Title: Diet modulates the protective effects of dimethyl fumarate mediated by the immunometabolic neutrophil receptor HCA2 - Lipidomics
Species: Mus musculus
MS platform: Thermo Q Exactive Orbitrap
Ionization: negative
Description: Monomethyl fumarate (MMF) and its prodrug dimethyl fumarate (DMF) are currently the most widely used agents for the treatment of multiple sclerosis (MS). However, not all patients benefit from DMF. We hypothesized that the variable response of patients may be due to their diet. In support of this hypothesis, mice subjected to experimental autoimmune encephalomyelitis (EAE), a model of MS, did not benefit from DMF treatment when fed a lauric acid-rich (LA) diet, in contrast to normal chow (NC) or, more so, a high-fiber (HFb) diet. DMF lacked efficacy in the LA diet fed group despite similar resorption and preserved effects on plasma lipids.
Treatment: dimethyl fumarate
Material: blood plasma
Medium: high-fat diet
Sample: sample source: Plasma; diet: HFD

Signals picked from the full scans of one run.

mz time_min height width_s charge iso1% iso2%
1136.485 13.29 6.7e4 11 - - -
1023.581 13.29 6.6e4 16 - - -
955.591 13.29 6.4e4 11 - - -
767.610 13.29 6.0e4 11 - - -
771.578 13.29 5.9e4 42 - - -
1091.568 13.29 5.2e4 17 1 59 -
1138.580 13.29 4.4e4 11 - - -
850.564 13.29 4.3e4 74 - - -
1509.525 13.29 3.7e4 20 - - -
777.475 13.33 3.9e5 11 - - -
979.643 13.33 8.0e4 14 - - -
1441.539 13.33 4.1e4 18 - - -
812.547 13.38 2.0e5 14 1 48 -
880.537 13.38 8.2e4 15 1 54 -
948.523 13.38 7.1e4 15 1 60 -
955.635 13.38 6.7e4 12 - - -
739.576 13.38 6.3e4 12 - - -
881.681 13.38 6.0e4 14 - - -
1016.510 13.38 5.7e4 12 - - -
649.543 13.38 5.3e4 11 - - -
635.507 13.38 4.7e4 15 - - -
824.621 13.43 7.3e4 24 1 45 -
688.593 13.43 7.2e4 14 - - -
642.586 13.43 4.4e4 9 1 55 -
1084.497 13.43 4.0e4 12 - - -
838.601 13.46 5.3e5 15 1 56 -
868.648 13.46 3.7e5 24 - - -
1468.895 13.46 3.5e5 15 1 81 37
1456.895 13.46 3.0e5 12 1 77 35
934.661 13.46 1.4e5 20 1 64 -
906.589 13.46 1.2e5 15 1 52 -
940.685 13.46 1.2e5 12 1 60 -
1020.617 13.46 6.8e4 31 1 44 -
974.577 13.46 6.6e4 12 1 72 -
1524.882 13.46 6.2e4 12 - - -
910.618 13.46 5.3e4 12 - - -
1537.885 13.46 4.7e4 10 - - -
1072.611 13.46 4.1e4 25 - - -
842.633 13.49 7.4e5 15 1 54 31
869.651 13.49 4.7e5 16 1 47 14
